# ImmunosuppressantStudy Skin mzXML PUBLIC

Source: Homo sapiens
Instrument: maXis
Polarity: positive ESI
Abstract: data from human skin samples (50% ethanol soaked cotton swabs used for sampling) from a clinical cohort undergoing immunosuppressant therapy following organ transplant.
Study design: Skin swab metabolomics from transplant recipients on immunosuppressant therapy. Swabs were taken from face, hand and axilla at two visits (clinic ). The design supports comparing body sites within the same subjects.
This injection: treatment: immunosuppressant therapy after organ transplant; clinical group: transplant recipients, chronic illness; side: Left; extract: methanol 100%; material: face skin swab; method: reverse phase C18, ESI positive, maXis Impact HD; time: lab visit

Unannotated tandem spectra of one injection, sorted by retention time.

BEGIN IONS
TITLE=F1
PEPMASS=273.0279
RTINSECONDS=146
67.945 4
74.087 4
79.051 4
92.049 44
108.044 100
109.048 18
110.058 6
111.062 8
116.028 16
137.057 4
156.011 22
157.014 10
158.009 6
165.069 4
END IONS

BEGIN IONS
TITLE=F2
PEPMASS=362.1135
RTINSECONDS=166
135.079 8
137.055 11
140.047 11
153.055 9
153.080 5
167.070 17
171.068 7
181.049 100
182.053 23
183.055 9
203.103 7
204.036 6
233.078 6
257.118 7
END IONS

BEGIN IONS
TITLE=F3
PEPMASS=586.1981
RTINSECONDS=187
167.073 22
181.053 33
184.072 17
227.063 13
245.063 14
249.114 29
263.073 16
267.156 15
305.138 22
307.149 16
395.204 100
396.205 35
399.191 18
421.715 13
END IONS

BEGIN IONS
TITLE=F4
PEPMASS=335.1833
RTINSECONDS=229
97.064 10
123.115 8
137.096 7
140.061 7
145.103 7
149.060 8
167.071 7
178.088 7
205.127 7
259.087 9
272.105 10
280.099 7
333.202 14
335.184 100
END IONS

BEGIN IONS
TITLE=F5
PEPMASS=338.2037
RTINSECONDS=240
93.064 47
105.072 96
109.062 100
121.101 49
124.978 60
135.082 84
149.096 50
169.105 51
175.072 100
181.018 90
224.124 49
319.185 61
329.085 53
338.202 63
END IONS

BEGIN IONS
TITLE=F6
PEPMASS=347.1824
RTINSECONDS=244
119.044 49
121.084 50
133.101 68
134.024 47
135.077 54
137.057 73
141.089 100
155.076 53
161.096 68
163.112 64
177.085 57
206.129 54
275.079 51
347.181 59
END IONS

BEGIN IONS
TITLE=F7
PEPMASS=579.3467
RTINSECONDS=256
153.085 14
163.115 23
267.156 20
293.170 14
335.179 17
381.225 14
421.263 15
438.268 16
461.250 24
463.267 17
519.276 18
521.304 17
577.332 76
579.348 100
END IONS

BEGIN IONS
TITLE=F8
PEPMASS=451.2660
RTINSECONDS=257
97.100 19
125.096 53
135.080 11
171.101 17
189.113 57
227.128 93
228.131 10
245.138 100
246.142 22
397.222 11
415.233 15
449.217 11
449.255 14
451.266 35
END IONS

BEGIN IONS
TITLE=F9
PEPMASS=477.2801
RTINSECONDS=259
105.074 11
137.091 11
173.116 19
189.112 10
213.053 11
217.131 10
227.128 17
233.075 12
321.150 12
457.249 15
458.251 14
459.273 21
475.264 54
477.279 100
END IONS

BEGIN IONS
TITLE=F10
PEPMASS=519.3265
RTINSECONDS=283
93.073 12
135.083 6
157.098 5
163.109 7
189.115 11
199.145 8
211.094 7
249.148 7
279.158 6
335.188 6
358.734 6
517.275 15
517.309 17
519.326 100
END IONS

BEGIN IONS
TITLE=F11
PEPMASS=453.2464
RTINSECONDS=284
139.073 13
148.029 8
189.098 12
205.127 8
208.110 8
213.133 9
227.128 15
351.213 13
405.263 9
406.262 10
433.251 10
451.267 26
451.304 23
453.246 100
END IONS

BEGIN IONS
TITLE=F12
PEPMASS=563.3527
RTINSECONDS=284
107.088 18
155.105 29
177.055 24
193.123 21
219.100 20
227.127 43
267.163 16
283.150 16
365.198 19
447.278 30
505.302 19
543.284 18
561.339 66
563.356 100
END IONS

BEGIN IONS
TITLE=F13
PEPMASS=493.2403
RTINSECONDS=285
95.049 5
121.066 6
173.132 8
177.094 5
190.132 6
193.124 7
199.098 6
249.114 6
297.135 6
305.137 6
423.287 6
491.247 7
491.293 11
493.239 100
END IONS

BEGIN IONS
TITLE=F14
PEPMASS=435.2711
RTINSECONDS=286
125.095 10
137.059 13
145.099 12
147.079 13
149.059 13
155.085 12
171.113 10
173.096 11
195.105 11
227.123 19
246.141 11
349.199 16
433.256 100
435.270 98
END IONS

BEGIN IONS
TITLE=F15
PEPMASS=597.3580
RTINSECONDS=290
135.077 13
163.112 13
165.094 14
167.105 16
245.139 15
267.121 23
353.230 24
409.252 21
417.253 13
437.230 16
479.219 14
583.311 13
595.345 38
597.359 100
END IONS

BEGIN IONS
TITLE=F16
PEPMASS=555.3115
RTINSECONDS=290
125.097 21
149.096 12
151.115 12
163.106 13
189.112 18
227.128 20
245.143 13
277.212 18
367.210 16
373.222 10
395.204 22
409.213 14
553.291 13
555.312 100
END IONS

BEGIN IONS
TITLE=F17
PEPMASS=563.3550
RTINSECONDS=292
111.080 15
123.079 19
151.072 11
185.118 11
267.158 13
273.147 10
277.189 13
335.189 11
349.192 12
421.260 17
445.254 12
448.279 12
561.340 73
563.354 100
END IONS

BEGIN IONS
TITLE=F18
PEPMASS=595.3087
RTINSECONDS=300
145.099 13
151.077 9
153.091 13
189.117 22
209.078 20
213.112 9
227.125 15
293.175 10
377.198 10
407.203 28
409.189 13
409.223 15
593.329 19
595.310 100
END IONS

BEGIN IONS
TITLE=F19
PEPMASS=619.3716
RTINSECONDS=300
109.103 11
227.128 31
331.953 13
351.958 14
393.969 27
413.977 19
415.972 17
455.988 39
475.994 20
477.989 51
540.007 100
558.016 49
617.368 18
619.373 25
END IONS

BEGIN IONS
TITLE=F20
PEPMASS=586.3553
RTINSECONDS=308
125.097 33
153.091 25
154.097 13
171.102 35
175.098 14
189.112 27
213.111 34
227.128 100
245.142 19
383.206 19
399.233 16
401.218 23
553.300 15
584.301 18
END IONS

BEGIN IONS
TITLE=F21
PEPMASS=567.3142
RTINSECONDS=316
81.067 13
95.086 13
121.103 12
125.098 14
149.098 12
163.111 12
199.134 14
211.090 15
349.205 14
379.212 18
407.203 18
564.355 12
565.346 31
567.311 100
END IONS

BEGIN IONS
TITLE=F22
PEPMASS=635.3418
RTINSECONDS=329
171.101 8
227.130 13
233.112 9
249.109 32
250.115 8
335.181 7
409.217 16
411.236 8
437.205 8
447.237 21
475.230 16
476.233 9
633.359 18
635.342 100
END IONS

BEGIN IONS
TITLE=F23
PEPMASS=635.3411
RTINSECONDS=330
119.087 12
125.097 13
135.024 12
179.111 14
189.112 21
227.129 24
228.134 19
249.112 28
397.229 15
411.234 13
415.234 13
475.234 13
633.359 30
635.337 100
END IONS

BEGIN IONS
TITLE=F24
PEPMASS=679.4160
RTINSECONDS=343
149.094 7
167.105 7
184.073 27
205.121 11
227.127 12
229.154 8
249.110 8
331.217 7
491.315 15
507.309 7
676.396 8
677.356 25
677.403 21
679.419 100
END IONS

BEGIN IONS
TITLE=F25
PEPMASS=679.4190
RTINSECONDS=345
125.096 9
141.089 7
165.095 7
184.073 9
189.113 7
207.097 6
229.166 7
505.310 6
515.314 11
516.326 6
676.403 7
677.367 100
677.455 7
679.412 28
END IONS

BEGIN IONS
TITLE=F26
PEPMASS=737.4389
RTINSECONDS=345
133.103 9
193.120 13
195.101 9
227.127 10
235.173 9
249.153 10
367.209 9
379.228 8
409.220 14
415.234 9
549.355 9
734.418 9
735.416 21
737.439 100
END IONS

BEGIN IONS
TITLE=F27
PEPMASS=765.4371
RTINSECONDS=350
147.079 12
184.075 10
189.113 7
213.111 10
227.131 11
385.224 7
437.217 16
477.244 7
577.335 18
762.402 13
762.449 7
763.417 16
763.473 9
765.440 100
END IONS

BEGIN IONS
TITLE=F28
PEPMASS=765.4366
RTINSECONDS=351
125.097 14
153.083 9
227.127 22
228.130 11
335.218 10
349.201 10
437.215 15
449.311 9
461.259 9
577.334 16
578.338 10
579.352 13
763.425 24
765.435 100
END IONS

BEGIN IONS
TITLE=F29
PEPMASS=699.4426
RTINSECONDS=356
95.085 4
119.085 4
149.096 4
163.079 4
181.128 4
184.073 6
227.127 5
297.226 4
309.124 4
511.306 7
511.341 7
696.442 4
697.431 7
699.443 100
END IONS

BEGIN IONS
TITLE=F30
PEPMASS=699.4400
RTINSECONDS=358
135.082 4
151.077 4
184.075 4
189.111 4
191.107 4
213.115 7
227.127 5
245.140 6
307.199 5
453.309 4
679.393 4
681.436 5
697.424 7
699.444 100
END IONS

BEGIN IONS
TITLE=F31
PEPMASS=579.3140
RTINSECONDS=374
109.095 5
141.092 4
171.106 7
209.079 7
227.126 7
228.129 5
295.127 5
335.185 5
391.210 19
392.211 5
393.223 5
435.219 5
577.335 8
579.313 100
END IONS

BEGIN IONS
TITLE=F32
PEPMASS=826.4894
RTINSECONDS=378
97.101 7
125.096 11
171.101 9
189.112 32
227.128 100
228.130 17
245.139 93
246.143 11
313.274 88
314.275 20
483.368 58
484.374 16
485.372 7
823.464 5
END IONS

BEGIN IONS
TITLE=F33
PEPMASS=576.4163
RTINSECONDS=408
83.077 6
109.113 6
125.098 6
221.158 6
281.139 6
300.164 6
305.140 7
365.261 7
395.369 15
396.360 9
413.377 14
541.332 8
573.332 9
576.415 100
END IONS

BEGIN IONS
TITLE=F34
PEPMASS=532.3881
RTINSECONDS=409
105.070 6
127.044 6
179.182 6
191.182 10
195.085 6
223.180 7
235.135 10
245.133 6
247.128 7
261.152 6
327.239 6
529.274 7
529.339 8
532.389 100
END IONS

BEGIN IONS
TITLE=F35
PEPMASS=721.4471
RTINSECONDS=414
109.099 14
135.117 12
149.059 10
184.075 25
189.114 11
223.141 10
227.130 34
303.179 10
468.322 10
533.355 12
561.329 10
718.432 14
719.435 70
721.453 100
END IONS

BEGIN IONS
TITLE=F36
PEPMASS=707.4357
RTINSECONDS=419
91.056 23
131.085 17
184.076 25
189.111 25
227.127 34
497.348 17
519.320 25
521.344 17
531.340 18
547.359 26
704.431 23
705.363 19
705.425 100
705.485 52
END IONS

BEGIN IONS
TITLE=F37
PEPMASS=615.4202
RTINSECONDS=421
135.079 8
145.102 8
151.110 7
161.134 13
163.150 7
193.094 7
230.123 6
258.115 7
263.140 7
317.178 9
597.404 10
613.372 8
613.410 13
615.420 100
END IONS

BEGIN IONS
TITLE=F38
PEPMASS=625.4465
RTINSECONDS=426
199.149 5
229.161 5
331.954 5
393.974 7
413.978 6
437.343 10
438.342 7
455.989 7
477.988 11
540.004 15
541.010 6
558.016 12
622.028 100
623.031 33
END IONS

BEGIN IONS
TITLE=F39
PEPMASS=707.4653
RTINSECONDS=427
183.097 11
184.072 14
193.121 11
211.089 11
227.128 16
267.161 11
409.229 11
519.373 16
547.363 16
704.444 22
705.448 62
705.476 30
705.487 35
707.464 100
END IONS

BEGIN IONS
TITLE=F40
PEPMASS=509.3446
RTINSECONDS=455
119.087 10
128.061 6
133.101 6
195.068 5
213.060 6
233.115 6
253.102 9
273.141 7
319.219 11
344.252 9
365.233 6
506.348 13
507.361 27
509.342 100
END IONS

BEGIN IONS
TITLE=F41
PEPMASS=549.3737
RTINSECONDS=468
95.081 7
105.069 8
111.079 9
125.059 7
141.093 7
187.151 7
189.093 7
193.087 7
235.097 9
291.117 9
310.182 7
427.172 7
547.369 13
549.373 100
END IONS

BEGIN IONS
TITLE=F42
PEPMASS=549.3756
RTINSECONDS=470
110.103 9
133.101 14
158.122 9
163.074 9
183.073 9
235.095 15
281.113 9
291.155 11
292.155 9
441.853 9
449.320 9
534.377 9
547.358 16
549.374 100
END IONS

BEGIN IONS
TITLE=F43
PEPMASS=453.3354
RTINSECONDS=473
95.085 9
97.057 7
107.085 7
159.116 6
173.132 6
187.150 10
197.131 7
201.161 8
203.183 7
215.178 6
276.273 6
391.338 8
451.341 10
453.332 100
END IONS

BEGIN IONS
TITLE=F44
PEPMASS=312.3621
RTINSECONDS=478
148.088 6
186.185 5
253.138 5
264.132 5
270.281 3
312.362 100
END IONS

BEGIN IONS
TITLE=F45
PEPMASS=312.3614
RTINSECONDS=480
88.074 10
92.058 6
95.082 5
131.087 6
135.042 6
139.036 5
159.116 6
170.943 5
183.063 5
257.098 5
275.201 6
312.363 100
END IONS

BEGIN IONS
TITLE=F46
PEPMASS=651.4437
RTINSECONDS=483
183.105 4
184.074 5
211.092 5
227.130 6
395.205 16
397.207 4
455.378 4
456.371 4
463.340 9
477.357 5
491.332 7
505.348 6
649.436 15
651.444 100
END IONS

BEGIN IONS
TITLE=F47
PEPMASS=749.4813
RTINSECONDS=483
177.127 10
227.126 11
267.118 24
295.161 9
362.247 10
493.241 13
505.346 14
506.355 9
561.372 9
714.437 8
746.494 8
746.548 11
747.469 39
749.480 100
END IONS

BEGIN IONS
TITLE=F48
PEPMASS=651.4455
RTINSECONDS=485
107.083 12
123.118 13
125.093 11
137.135 14
151.110 10
184.078 12
211.091 17
337.163 14
395.209 33
455.374 21
491.333 19
493.341 18
649.433 81
651.445 100
END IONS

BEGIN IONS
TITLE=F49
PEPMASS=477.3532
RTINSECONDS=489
121.100 6
159.117 10
194.071 6
197.135 7
200.110 6
219.099 8
221.113 7
252.043 6
265.108 7
312.266 6
376.974 7
462.350 7
474.337 8
477.353 100
END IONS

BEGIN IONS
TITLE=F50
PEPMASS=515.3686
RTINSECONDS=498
85.065 8
109.070 9
163.112 8
177.082 7
233.065 13
233.114 100
234.120 17
235.131 8
239.241 10
259.129 9
261.146 96
262.151 16
283.134 7
515.362 37
END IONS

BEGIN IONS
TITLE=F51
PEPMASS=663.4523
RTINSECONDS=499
184.072 43
211.095 16
227.127 16
407.204 16
439.205 46
475.342 16
495.264 99
496.268 33
551.326 54
552.334 22
607.389 17
608.388 15
661.464 66
663.446 100
END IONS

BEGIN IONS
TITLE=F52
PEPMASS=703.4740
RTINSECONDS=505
81.068 7
189.115 10
213.116 12
227.127 10
249.112 34
307.148 7
401.218 12
419.238 8
447.233 15
533.385 8
543.364 14
700.445 8
701.490 28
703.472 100
END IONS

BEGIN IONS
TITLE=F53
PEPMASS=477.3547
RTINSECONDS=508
105.070 9
107.072 9
109.063 9
137.094 7
141.093 8
145.103 7
177.061 7
181.141 8
195.094 7
195.792 8
438.190 7
474.359 7
475.363 12
477.356 100
END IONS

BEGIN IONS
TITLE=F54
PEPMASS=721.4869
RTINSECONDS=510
125.097 8
194.118 6
227.126 5
263.091 6
319.208 6
437.215 11
495.266 5
505.354 6
511.400 6
533.383 16
534.382 8
718.494 13
719.502 30
721.486 100
END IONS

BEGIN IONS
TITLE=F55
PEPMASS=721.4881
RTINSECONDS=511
209.114 5
211.094 8
227.132 5
249.148 5
265.133 5
361.238 6
437.216 6
491.367 5
507.336 4
533.381 9
717.510 6
718.495 19
719.498 40
721.490 100
END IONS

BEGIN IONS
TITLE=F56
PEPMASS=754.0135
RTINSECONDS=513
87.044 100
95.054 25
117.093 30
155.105 28
181.119 25
203.129 34
233.173 24
261.169 34
399.238 26
416.286 26
445.226 26
467.376 25
750.509 28
751.514 52
END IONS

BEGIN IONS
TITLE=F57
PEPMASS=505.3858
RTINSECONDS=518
176.143 6
178.064 5
185.122 5
189.084 4
203.102 5
207.095 7
221.117 12
248.173 5
253.116 4
329.104 4
342.986 5
503.281 7
503.366 6
505.385 100
END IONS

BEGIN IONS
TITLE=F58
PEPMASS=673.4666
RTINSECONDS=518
124.087 11
149.096 8
189.109 8
227.128 13
317.173 24
319.192 8
347.221 9
348.215 7
415.212 7
417.224 34
418.229 10
419.239 7
671.454 15
673.463 100
END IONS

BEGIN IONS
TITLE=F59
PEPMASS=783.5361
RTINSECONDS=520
87.042 95
117.091 32
124.085 32
149.097 31
203.126 33
261.172 37
283.261 40
307.191 36
313.275 30
341.193 30
501.281 58
503.294 39
780.541 37
783.544 100
END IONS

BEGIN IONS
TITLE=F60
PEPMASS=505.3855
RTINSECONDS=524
96.086 3
123.080 3
161.132 3
219.096 3
239.249 4
264.262 4
270.314 3
299.932 4
313.283 3
411.278 3
457.292 3
503.287 5
503.373 6
505.385 100
END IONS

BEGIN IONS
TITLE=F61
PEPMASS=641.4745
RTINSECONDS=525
181.123 10
183.099 14
211.036 10
211.093 75
212.096 10
291.160 11
301.179 10
313.274 13
385.206 13
401.231 11
467.373 14
507.406 12
639.461 43
641.473 100
END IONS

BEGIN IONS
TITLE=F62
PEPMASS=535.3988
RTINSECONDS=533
189.093 14
223.129 100
224.134 25
225.133 11
233.119 17
234.116 12
249.146 15
281.291 16
282.279 63
283.281 15
299.310 11
532.408 11
533.478 11
535.397 91
END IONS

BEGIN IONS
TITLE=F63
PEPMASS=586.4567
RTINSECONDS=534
109.101 5
191.103 7
213.110 7
301.138 5
303.157 5
305.169 5
317.173 9
319.183 6
329.211 12
389.252 6
397.351 6
411.363 100
412.365 49
413.369 6
END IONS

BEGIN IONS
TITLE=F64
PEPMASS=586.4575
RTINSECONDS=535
301.139 18
301.170 15
305.171 22
319.183 18
327.189 21
328.196 15
329.171 11
329.207 21
330.225 11
411.361 100
412.366 27
413.368 10
443.348 10
584.433 14
END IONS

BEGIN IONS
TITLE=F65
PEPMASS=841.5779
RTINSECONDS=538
87.044 51
117.090 19
179.104 19
193.125 20
203.128 19
229.122 20
233.178 33
533.348 22
585.340 32
838.537 20
839.528 44
839.589 38
839.655 34
841.584 100
END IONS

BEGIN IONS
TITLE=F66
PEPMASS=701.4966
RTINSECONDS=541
387.252 9
403.238 10
415.208 14
417.227 40
418.225 16
419.239 16
443.234 7
445.253 7
447.275 9
589.434 8
644.439 8
698.481 11
699.478 32
701.496 100
END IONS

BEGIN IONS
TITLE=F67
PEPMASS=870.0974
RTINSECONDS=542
87.044 100
117.092 44
203.129 55
233.172 41
261.169 35
319.209 46
341.189 31
359.203 35
417.244 33
587.356 47
708.452 26
823.533 28
867.601 42
870.106 42
END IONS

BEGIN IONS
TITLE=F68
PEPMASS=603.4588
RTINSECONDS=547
123.039 7
235.132 8
307.186 11
317.172 74
318.172 18
319.188 100
320.192 23
345.201 13
347.220 7
412.369 13
413.371 7
601.445 25
601.523 11
603.458 51
END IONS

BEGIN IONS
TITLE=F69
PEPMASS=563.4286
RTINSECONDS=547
100.114 6
101.057 6
145.028 7
275.166 7
279.157 8
282.281 14
283.164 6
291.189 6
310.310 12
313.316 6
560.376 6
561.331 9
561.416 12
563.427 100
END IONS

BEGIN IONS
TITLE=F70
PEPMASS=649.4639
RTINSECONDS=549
151.109 13
177.085 10
211.094 15
225.112 12
233.076 13
279.163 10
333.165 19
335.186 17
363.217 28
364.217 11
505.356 11
645.483 11
646.466 56
647.483 100
END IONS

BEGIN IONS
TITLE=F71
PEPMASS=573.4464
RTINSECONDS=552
85.102 3
109.101 4
145.100 5
157.100 4
187.146 3
261.146 89
262.150 20
289.178 4
319.194 3
411.362 100
412.365 43
413.368 10
527.365 3
573.448 23
END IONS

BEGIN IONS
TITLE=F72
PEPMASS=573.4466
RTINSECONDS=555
96.091 3
99.043 3
137.133 4
261.147 100
262.150 20
263.149 5
275.162 13
289.177 24
290.178 5
291.192 4
309.156 4
411.364 10
412.370 9
573.447 43
END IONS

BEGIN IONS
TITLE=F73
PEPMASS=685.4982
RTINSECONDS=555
133.089 7
225.151 6
317.170 10
361.224 7
377.226 9
399.212 24
401.230 100
402.231 19
403.244 21
404.253 7
429.261 7
431.277 8
683.485 17
685.498 64
END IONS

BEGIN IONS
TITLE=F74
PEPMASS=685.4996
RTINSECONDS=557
145.100 6
233.072 7
309.282 5
373.201 5
399.217 9
401.148 5
401.230 100
402.233 30
403.236 15
431.278 9
682.577 5
683.477 9
683.569 6
685.502 58
END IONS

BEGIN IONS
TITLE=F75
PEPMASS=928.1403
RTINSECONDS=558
87.043 100
88.047 27
117.090 41
191.103 29
200.119 25
203.128 56
233.175 51
261.173 33
316.215 26
457.273 29
631.414 29
646.403 25
925.651 66
925.706 50
END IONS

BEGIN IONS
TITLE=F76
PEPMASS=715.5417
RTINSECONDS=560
191.104 12
283.263 61
284.269 14
377.198 11
377.224 16
401.234 32
403.245 37
429.262 46
430.263 12
431.278 100
432.279 20
459.308 14
712.505 13
713.528 48
END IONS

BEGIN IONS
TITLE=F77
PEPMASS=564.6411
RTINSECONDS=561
113.057 14
197.087 10
223.130 86
224.132 24
282.279 13
298.361 17
309.338 10
310.316 9
323.158 12
561.437 13
561.514 9
562.318 13
562.448 11
564.640 100
END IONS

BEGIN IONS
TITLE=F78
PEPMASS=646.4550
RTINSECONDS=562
117.091 38
283.264 46
303.156 29
313.202 44
317.172 31
347.219 34
360.223 35
361.232 100
362.205 28
363.212 43
389.248 33
447.295 34
621.425 29
644.461 35
END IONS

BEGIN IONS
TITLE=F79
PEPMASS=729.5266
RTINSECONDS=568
124.087 23
403.242 12
417.224 26
418.230 11
419.240 12
429.278 11
445.251 11
445.286 11
447.271 20
473.287 15
726.535 11
727.517 40
727.968 28
729.527 100
END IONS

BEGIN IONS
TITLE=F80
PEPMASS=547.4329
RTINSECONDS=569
97.103 2
121.051 2
159.116 4
177.133 4
185.127 2
263.161 100
264.165 13
265.168 3
281.172 3
298.341 4
299.350 2
544.581 3
545.586 3
547.431 15
END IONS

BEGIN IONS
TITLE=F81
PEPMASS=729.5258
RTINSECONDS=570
289.152 11
361.236 19
415.212 19
417.225 41
419.235 14
443.278 15
445.259 18
445.296 19
447.273 11
469.293 11
471.310 12
727.513 38
727.960 17
729.528 100
END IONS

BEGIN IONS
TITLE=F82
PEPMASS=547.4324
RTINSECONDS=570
159.117 3
217.121 3
263.162 100
264.164 26
265.169 5
294.316 2
298.346 8
299.343 2
544.578 5
545.589 2
547.434 16
END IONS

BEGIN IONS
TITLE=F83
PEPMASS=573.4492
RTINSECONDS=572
105.003 9
231.096 7
233.116 100
234.121 23
261.149 11
263.161 64
289.175 11
291.193 15
292.196 16
303.183 9
571.337 8
571.438 15
571.498 9
573.449 33
END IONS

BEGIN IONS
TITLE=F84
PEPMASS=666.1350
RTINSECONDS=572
87.042 20
117.091 37
151.076 27
175.133 27
283.263 41
291.213 36
313.201 30
389.252 30
429.285 25
448.303 20
468.330 21
533.330 22
663.547 100
664.551 45
END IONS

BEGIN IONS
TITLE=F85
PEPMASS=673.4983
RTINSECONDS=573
283.260 31
284.275 12
333.171 16
335.182 9
345.208 8
359.215 9
361.205 11
389.227 24
390.228 13
391.237 8
605.475 9
670.440 9
671.483 15
673.503 100
END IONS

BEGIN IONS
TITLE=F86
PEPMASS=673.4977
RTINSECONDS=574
283.265 22
317.164 7
333.164 18
359.182 9
360.229 9
361.231 13
363.211 8
389.235 27
390.236 8
669.918 7
670.455 7
670.509 7
671.477 10
673.501 100
END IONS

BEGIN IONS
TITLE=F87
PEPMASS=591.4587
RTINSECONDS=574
157.100 7
192.079 7
240.979 7
245.835 7
279.074 8
283.264 7
310.311 13
327.346 9
333.013 7
333.203 30
385.192 8
588.407 12
589.437 19
591.458 100
END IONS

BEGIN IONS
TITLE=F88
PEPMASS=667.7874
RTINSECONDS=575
87.044 19
117.089 19
123.118 23
153.090 20
211.093 19
255.160 19
283.262 45
293.174 41
371.238 21
383.221 20
385.236 37
387.215 18
417.246 29
667.786 100
END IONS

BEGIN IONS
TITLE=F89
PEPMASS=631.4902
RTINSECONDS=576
263.166 7
265.984 9
283.257 15
307.186 11
317.175 19
319.188 100
320.185 19
345.207 9
347.219 36
348.241 8
375.254 10
629.474 16
629.543 9
631.482 20
END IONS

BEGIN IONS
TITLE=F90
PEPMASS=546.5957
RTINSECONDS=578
151.147 7
152.964 7
193.014 11
207.926 7
217.120 7
224.011 7
263.161 9
298.348 37
305.140 6
306.145 6
323.206 7
351.229 7
544.575 30
546.595 100
END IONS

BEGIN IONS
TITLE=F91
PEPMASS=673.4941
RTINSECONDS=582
175.133 9
283.262 13
333.168 33
345.204 8
359.220 9
361.241 13
363.217 15
387.219 12
389.237 14
391.243 11
671.511 13
671.519 18
671.536 16
673.502 100
END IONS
